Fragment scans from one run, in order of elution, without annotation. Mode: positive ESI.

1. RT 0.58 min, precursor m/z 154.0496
109.9700/5%
111.0791/10%
131.9683/6%
136.0655/12%
141.0429/7%
149.9592/11%
150.9691/9%
154.0528/100%

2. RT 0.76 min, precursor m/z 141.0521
79.0189/18%
88.0059/16%
88.0235/100%
88.0834/12%
97.0274/76%
97.9739/8%
97.9923/30%
98.0172/8%
99.0801/7%
114.0952/5%
116.9785/10%
119.0195/12%
133.1006/8%

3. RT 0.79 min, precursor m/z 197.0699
90.9462/10%
97.0996/9%
105.0661/18%
110.0313/5%
112.0546/8%
128.9686/11%
129.9937/17%
132.9575/9%
137.0983/7%
139.0790/7%
139.9987/7%
140.0457/100%
140.0717/18%
150.9592/8%
152.9712/10%
168.9684/11%
169.0701/7%
170.0835/10%
173.9660/7%
174.9688/14%
180.1446/12%
182.0396/9%

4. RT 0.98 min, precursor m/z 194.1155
105.0551/12%
135.0305/10%
135.0462/8%
144.0681/8%
145.0682/13%
149.0557/8%
152.0633/9%
177.0874/20%
194.1119/100%

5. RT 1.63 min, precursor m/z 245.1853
83.0469/6%
86.0974/100%
86.9727/6%
87.0939/7%
98.9695/6%
100.0725/11%
128.0736/13%
147.9670/7%
154.0827/8%
166.1159/6%
169.0888/7%
178.0357/7%
180.1378/7%
180.1902/9%
189.0922/4%
198.1532/9%
199.1818/10%
204.9241/6%
217.2001/8%
220.0135/16%
227.1422/4%
234.0188/8%

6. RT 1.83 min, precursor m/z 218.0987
92.0452/3%
102.9687/7%
112.9498/3%
113.0358/100%
113.0837/5%
113.0950/7%
122.0403/55%
131.0362/5%
143.0004/6%
143.0343/8%
152.0322/9%
161.0657/32%
170.0438/6%
170.0679/19%
171.0380/6%
179.0246/12%
179.0540/8%
182.0786/9%
189.0344/5%
195.0161/7%
207.0519/47%
207.0833/4%
208.0613/6%

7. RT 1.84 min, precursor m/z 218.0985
84.9599/5%
85.0236/5%
86.0197/4%
87.0806/4%
104.0324/5%
112.9189/5%
113.0357/53%
115.0735/7%
116.9571/5%
118.0870/5%
122.0405/70%
123.0090/4%
126.0277/4%
129.0186/5%
133.0477/8%
143.0022/4%
152.0618/6%
160.0544/6%
161.0120/4%
161.0647/42%
162.9025/5%
170.0705/100%
177.0151/4%
179.0229/4%
189.0023/5%
189.0533/8%
194.0431/6%
195.0650/4%
207.0533/13%
218.0952/5%

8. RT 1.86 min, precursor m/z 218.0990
77.0165/12%
84.9635/11%
86.0973/21%
104.0298/11%
113.0378/38%
115.0729/9%
121.0559/14%
122.0418/82%
139.0449/6%
143.0014/14%
152.0634/19%
153.0042/8%
154.0467/7%
157.1021/11%
161.0135/9%
161.0649/38%
162.0623/12%
170.0701/100%
171.0317/7%
179.0172/9%
179.0393/8%
181.0569/9%
189.0322/8%
191.0359/5%
193.0680/6%
195.0349/13%
195.0688/16%
200.1231/8%
201.1264/14%
207.0564/49%
209.0414/10%
209.0685/8%
218.1000/10%

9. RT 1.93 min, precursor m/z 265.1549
87.0799/13%
117.0339/9%
120.9172/8%
145.0275/29%
145.0775/10%
146.0329/9%
150.0559/11%
172.9517/5%
177.0517/100%
179.0036/9%
186.0141/11%
209.0782/9%
248.1265/17%
265.1514/52%

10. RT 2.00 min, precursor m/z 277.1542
95.0848/11%
96.0878/6%
116.0631/5%
118.0681/9%
119.0840/4%
120.0857/8%
123.0511/13%
138.1581/4%
139.0328/5%
154.9942/5%
155.1084/7%
168.0429/6%
175.0291/5%
195.0944/7%
216.0124/4%
219.0711/5%
277.1577/100%

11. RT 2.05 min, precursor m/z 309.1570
87.1008/2%
99.0377/2%
126.0466/2%
129.0274/8%
131.0461/2%
138.0248/2%
143.1260/3%
144.8841/2%
150.0491/4%
151.0431/4%
164.9926/2%
173.0496/3%
181.0501/6%
207.0891/4%
213.1111/2%
225.0761/32%
231.0665/3%
233.0707/3%
242.0602/2%
250.0580/3%
256.0731/3%
261.0667/4%
267.0999/2%
273.0775/2%
274.0844/2%
275.0949/16%
275.1612/2%
276.0897/6%
280.1211/38%
285.0842/2%
291.0551/3%
299.0954/2%
306.0858/3%
307.1690/2%
307.2182/3%
309.1568/100%

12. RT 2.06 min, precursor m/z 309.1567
75.0463/5%
120.0278/4%
128.0274/4%
129.0280/12%
129.0710/4%
131.0401/4%
140.0549/5%
142.0387/4%
145.0296/4%
146.0330/5%
151.0447/12%
154.0431/4%
160.0528/4%
163.0376/5%
173.0488/11%
181.0479/11%
181.0968/5%
187.0353/4%
192.0656/5%
197.0805/4%
225.0776/33%
225.8410/4%
226.0728/6%
231.0591/4%
231.0784/7%
232.1010/5%
235.0791/8%
252.0487/5%
256.0453/4%
259.0256/8%
260.0728/4%
265.0570/5%
275.0886/28%
280.1201/50%
305.0834/6%
309.1569/100%

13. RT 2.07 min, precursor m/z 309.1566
94.0543/11%
95.0475/11%
101.0576/7%
104.1045/8%
123.0278/8%
126.0362/11%
139.0350/8%
146.0312/9%
152.0277/11%
158.0450/11%
161.0242/10%
164.0461/10%
171.0321/10%
173.0507/22%
177.0558/8%
181.0538/8%
182.0120/8%
182.0453/10%
203.0901/16%
223.9325/8%
225.0433/9%
225.0736/50%
231.0572/8%
232.0476/8%
233.1487/8%
237.0864/8%
243.0600/15%
251.0583/8%
253.1145/9%
264.0246/9%
268.1225/9%
275.0866/50%
276.0953/17%
280.1218/95%
298.0953/9%
309.1553/100%

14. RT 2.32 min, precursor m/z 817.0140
219.0174/3%
221.0169/14%
223.0157/6%
227.9893/4%
238.9835/12%
240.9830/7%
309.0079/4%
318.9968/3%
325.9865/4%
326.9906/3%
327.9812/8%
415.9969/5%
416.4965/4%
416.9943/20%
417.5035/3%
417.9916/16%
418.4910/5%
419.0027/100%
420.0023/18%
421.0001/64%
422.0053/8%
423.0006/14%

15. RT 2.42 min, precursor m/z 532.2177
165.0708/5%
194.0728/5%
195.0414/3%
206.0681/5%
210.0656/5%
212.0718/4%
219.0710/5%
231.0649/7%
233.0639/3%
237.0905/6%
242.0577/4%
250.0581/4%
251.0714/4%
252.0377/4%
265.0865/11%
267.0586/3%
275.0908/10%
279.0646/6%
282.0833/4%
284.0802/3%
288.0575/3%
293.0830/3%
295.0523/3%
295.0986/4%
297.1154/9%
325.1057/7%
326.1167/3%
342.1084/10%
443.1014/4%
473.1437/100%
474.1447/20%
475.1497/5%
532.2158/59%

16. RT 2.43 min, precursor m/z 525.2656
85.0478/10%
85.0867/12%
102.0534/15%
136.0748/11%
149.0876/9%
149.1036/9%
154.1179/10%
164.0735/12%
167.0854/12%
186.1335/10%
216.0799/9%
262.0907/15%
270.1419/11%
280.1286/14%
281.0681/12%
290.1947/13%
302.0905/9%
303.1533/11%
315.1401/11%
326.1726/9%
344.0706/13%
363.2070/9%
371.1443/17%
372.1452/12%
373.1639/9%
378.1551/10%
389.9444/11%
391.1634/17%
393.1919/20%
395.1480/10%
491.1212/10%
496.2431/11%
504.2351/11%
508.2520/10%
523.2546/79%
525.2656/100%

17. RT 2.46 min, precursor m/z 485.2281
180.1005/10%
181.1075/3%
182.1161/3%
224.1071/3%
294.1485/4%
295.1546/6%
298.1473/3%
350.1993/5%
363.2091/3%
408.2023/4%
423.2275/100%
424.2320/22%
425.2339/5%
439.2233/8%
449.2105/3%
467.2151/18%
468.2230/4%
485.2268/5%

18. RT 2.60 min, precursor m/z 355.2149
82.0699/12%
84.0663/14%
86.0548/17%
89.0597/100%
95.0762/12%
96.0483/16%
99.0420/25%
116.0687/23%
123.0708/15%
127.0849/13%
133.0156/12%
133.0866/74%
139.0530/14%
142.0893/14%
147.1138/33%
148.0876/25%
155.1008/16%
177.1124/32%
179.1203/14%
189.0645/16%
189.1166/13%
195.0464/14%
206.0961/22%
207.0999/23%
208.2602/12%
216.0981/23%
221.1234/12%
233.0737/21%
233.1219/13%
239.1765/19%
249.1384/14%
254.0856/18%
274.1736/12%
330.1777/13%
353.0964/14%
355.2128/24%

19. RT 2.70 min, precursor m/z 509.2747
87.0420/3%
89.0598/27%
90.0630/4%
101.0592/3%
107.0681/3%
131.0740/1%
133.0851/22%
134.0862/2%
144.0765/2%
145.0874/4%
146.0903/2%
163.0246/1%
166.0930/1%
172.0851/2%
177.1112/7%
178.1125/1%
188.1023/2%
194.1010/2%
207.0575/2%
239.1524/1%
251.0790/2%
287.1043/2%
349.1841/1%
373.1269/2%
375.1790/1%
391.1461/1%
393.2050/3%
414.3264/2%
437.2386/2%
449.2356/2%
482.2540/2%
493.2543/3%
506.2638/16%
506.7664/10%
507.2615/5%
509.2744/100%

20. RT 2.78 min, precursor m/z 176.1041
80.0518/10%
143.0740/6%
152.5556/11%
176.1053/100%

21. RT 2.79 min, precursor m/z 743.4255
87.0441/39%
89.0605/100%
109.0331/17%
119.0485/27%
133.0886/36%
177.1113/36%
184.0818/23%
187.1261/16%
203.1240/18%
207.0579/16%
214.0545/17%
233.0369/18%
238.1237/18%
252.1732/16%
254.1016/16%
288.0920/17%
310.1471/21%
341.1436/17%
347.1308/20%
354.1253/21%
357.7130/28%
362.1310/19%
371.2088/31%
371.2407/18%
378.1765/20%
393.2083/21%
430.1452/17%
480.3213/17%
540.4913/20%
576.9109/19%
679.2412/16%
682.2908/18%
682.3569/31%
740.3954/39%
740.8918/17%
741.3967/32%

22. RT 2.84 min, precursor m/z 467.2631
108.0793/15%
110.0719/42%
112.0772/15%
121.0691/17%
146.0882/15%
147.0905/23%
156.0786/30%
159.1119/18%
166.0838/31%
171.0790/16%
175.0806/21%
179.0976/30%
180.1004/19%
185.0955/100%
195.0759/15%
195.1156/19%
196.0838/18%
205.0982/15%
207.1103/20%
211.1115/18%
215.1509/16%
238.1278/21%
241.1163/21%
244.1851/15%
252.1578/16%
255.1377/29%
275.1778/19%
287.1970/16%
297.1489/28%
303.0783/15%
325.1563/18%
338.1698/18%
345.0987/16%
384.1497/16%
384.2046/15%
422.3159/23%

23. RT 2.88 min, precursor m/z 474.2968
107.0922/2%
120.0819/2%
121.0872/3%
126.0937/3%
132.0828/8%
142.0750/3%
148.1019/4%
150.0931/6%
152.0716/3%
160.0760/3%
161.1056/3%
168.1008/10%
170.1005/4%
180.0980/5%
181.1049/7%
187.0867/2%
187.1143/2%
194.1207/5%
195.1236/5%
197.1358/5%
207.1136/5%
228.1354/2%
246.0835/3%
277.0531/3%
279.7517/3%
301.1766/3%
302.1936/4%
303.1792/4%
313.1929/14%
314.1921/10%
331.2053/34%
332.2020/10%
348.2061/8%
349.2067/4%
350.2209/2%
474.2975/100%

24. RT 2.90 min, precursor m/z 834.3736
120.0778/5%
121.0957/4%
122.0738/3%
126.0917/3%
128.0735/5%
138.0947/5%
180.1019/100%
181.0985/12%
191.0628/4%
234.1118/3%
263.1715/3%
292.9480/3%
303.1765/3%
305.1866/25%
306.1909/8%
339.1724/4%
362.2198/5%
371.1238/3%
376.1725/4%
406.1241/4%
418.1895/3%
430.3207/7%
481.2639/3%
489.1949/3%
491.2984/4%
493.2683/4%
505.2283/4%
529.1067/4%
530.1953/12%
531.1940/5%

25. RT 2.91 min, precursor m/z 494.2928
95.0843/5%
137.1175/4%
148.1281/6%
164.1488/6%
166.0858/4%
179.0558/5%
187.1095/5%
189.1457/5%
245.0701/6%
293.1872/6%
304.1112/6%
317.1919/5%
318.6570/5%
357.1689/7%
359.1813/5%
366.0690/5%
373.1287/5%
380.2988/5%
396.3245/40%
397.1653/6%
397.3308/11%
398.3359/5%
412.3196/6%
414.3387/100%
415.3411/14%
416.3447/6%
421.0786/5%
423.1484/5%
431.1667/5%
441.3430/5%
473.2512/4%
485.7137/5%
491.2623/21%
491.3212/5%
492.2659/28%
494.2857/60%

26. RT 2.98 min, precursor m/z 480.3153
116.0713/4%
117.0708/3%
119.0848/5%
121.0254/3%
124.1086/5%
128.1065/4%
157.1041/3%
159.1080/3%
180.1000/6%
306.1826/4%
326.1421/3%
380.3294/23%
381.3258/5%
382.3459/100%
383.3440/16%
384.3592/6%
391.1577/3%
392.1349/3%
398.3418/13%
399.4303/3%
400.3614/28%
401.3609/11%
453.3167/4%
459.3604/5%
477.2410/5%
477.7310/4%
478.1743/4%
478.3031/22%
480.3144/90%

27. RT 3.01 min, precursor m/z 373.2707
81.0645/31%
112.1146/37%
121.1013/68%
123.0783/31%
128.0427/36%
133.0996/45%
135.1155/85%
136.1112/32%
137.0953/37%
147.1131/63%
169.0998/46%
171.1136/36%
177.0403/29%
180.1055/28%
181.1107/31%
182.0835/29%
184.2037/33%
185.1001/31%
188.0715/37%
189.0624/42%
197.0788/31%
211.1370/29%
214.1789/32%
216.1946/100%
216.2180/55%
217.1954/28%
219.9984/40%
223.1489/28%
273.1573/40%
282.0691/32%
302.1160/29%
335.2326/35%
354.2522/65%
355.2556/87%
371.2585/53%
373.2723/65%

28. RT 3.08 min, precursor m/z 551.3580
126.0895/2%
166.0828/1%
180.1061/3%
197.1089/2%
198.1131/1%
199.1263/2%
211.1236/3%
212.1279/3%
225.1375/8%
226.1398/2%
227.1545/2%
228.1628/2%
241.1740/2%
271.1439/3%
272.1516/2%
285.1534/1%
286.1671/3%
299.1750/12%
300.1797/16%
301.1896/23%
302.1974/2%
303.1686/2%
424.2598/3%
425.2690/5%
426.2741/22%
427.2800/3%
548.3280/2%
549.3422/43%
551.3602/100%

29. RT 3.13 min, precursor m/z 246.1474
95.0841/5%
142.0704/3%
143.0883/4%
158.0504/6%
204.0171/4%
206.1186/6%
218.1558/4%
227.2637/3%
233.1285/5%
246.1458/100%

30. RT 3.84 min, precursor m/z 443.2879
93.0706/7%
169.1044/9%
253.9943/9%
293.2106/11%
316.1268/7%
333.9401/5%
335.0416/10%
343.2268/9%
349.2985/9%
357.2732/16%
390.2792/9%
391.2907/10%
423.3464/20%
428.3164/6%
431.2484/7%
441.2444/21%
443.2909/100%

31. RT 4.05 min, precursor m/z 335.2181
97.0686/5%
109.0941/5%
117.0288/4%
124.0421/3%
149.0609/6%
149.1317/7%
150.0104/3%
156.1422/4%
163.1439/4%
164.1139/4%
165.0884/3%
170.0373/7%
176.0805/3%
177.1293/4%
191.1768/4%
194.0851/4%
201.0430/6%
201.0908/6%
203.0297/3%
218.0150/3%
221.1050/4%
239.1203/6%
247.0052/4%
251.1276/5%
268.0893/6%
279.1044/3%
307.1156/6%
312.0830/5%
329.0847/3%
333.1764/8%
333.2755/6%
335.2190/100%

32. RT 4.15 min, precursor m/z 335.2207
107.0840/4%
133.0468/4%
151.0637/4%
154.1199/4%
156.0843/7%
161.0338/3%
174.0124/3%
176.0225/3%
176.1521/4%
199.0640/4%
229.1833/3%
231.0832/6%
239.2326/3%
244.7224/2%
259.1240/4%
261.1125/4%
292.0777/2%
297.0927/3%
298.1670/3%
300.9692/6%
304.1565/4%
313.3869/2%
313.7909/4%
316.0428/2%
331.2203/3%
333.1741/3%
335.2209/100%

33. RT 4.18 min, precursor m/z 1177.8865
215.1790/4%
247.1692/4%
339.2681/7%
357.2785/100%
358.2822/25%
359.2866/3%
375.2911/7%
785.5928/33%
786.5956/17%
787.5992/4%

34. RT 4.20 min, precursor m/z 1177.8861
221.1520/5%
247.1711/4%
339.2686/6%
355.2633/4%
357.2786/100%
358.2820/24%
359.2862/3%
373.2716/3%
375.2902/9%
783.5746/7%
784.5828/4%
785.5929/41%
786.5957/20%
787.6006/5%

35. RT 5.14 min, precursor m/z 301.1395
83.0490/13%
123.0810/10%
125.1260/5%
128.1027/6%
157.0218/7%
161.1248/4%
169.0805/8%
171.0020/7%
176.9362/6%
196.0899/10%
216.0593/10%
243.0891/6%
245.0729/7%
245.1090/6%
259.1563/7%
269.0661/8%
276.0413/6%
282.1396/7%
289.6863/9%
295.1635/10%
299.2552/10%
299.2909/7%
299.3239/10%
301.1395/100%

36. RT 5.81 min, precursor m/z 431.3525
83.0841/3%
95.0846/5%
97.0616/4%
105.0696/3%
123.1153/4%
135.0804/3%
145.0788/4%
151.0762/66%
152.0775/13%
163.1527/2%
175.1138/3%
177.0936/7%
181.0803/2%
189.0896/3%
190.1369/2%
191.1062/12%
193.1217/3%
193.1926/2%
203.1024/11%
205.1277/4%
207.2157/3%
217.1221/11%
218.0696/2%
221.1194/20%
222.1217/6%
231.1364/7%
232.1450/3%
246.1545/2%
279.2728/4%
287.2063/2%
291.2067/3%
293.2844/6%
306.2580/3%
413.3392/21%
414.3512/3%
431.3549/100%

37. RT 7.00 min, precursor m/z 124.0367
123.0905/12%
124.0363/51%
124.0554/11%
124.0876/100%

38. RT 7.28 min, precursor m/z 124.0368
83.0608/30%
124.0381/100%

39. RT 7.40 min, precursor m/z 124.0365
83.0599/13%
124.0355/100%

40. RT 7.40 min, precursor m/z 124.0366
81.0676/25%
83.0600/55%
124.0389/100%

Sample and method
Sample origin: Homo sapiens
Instrument: maXis
Method: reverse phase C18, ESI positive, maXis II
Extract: methanol-water (1:1)
Material: feces
Clinical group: healthy
Study: twin study
Repository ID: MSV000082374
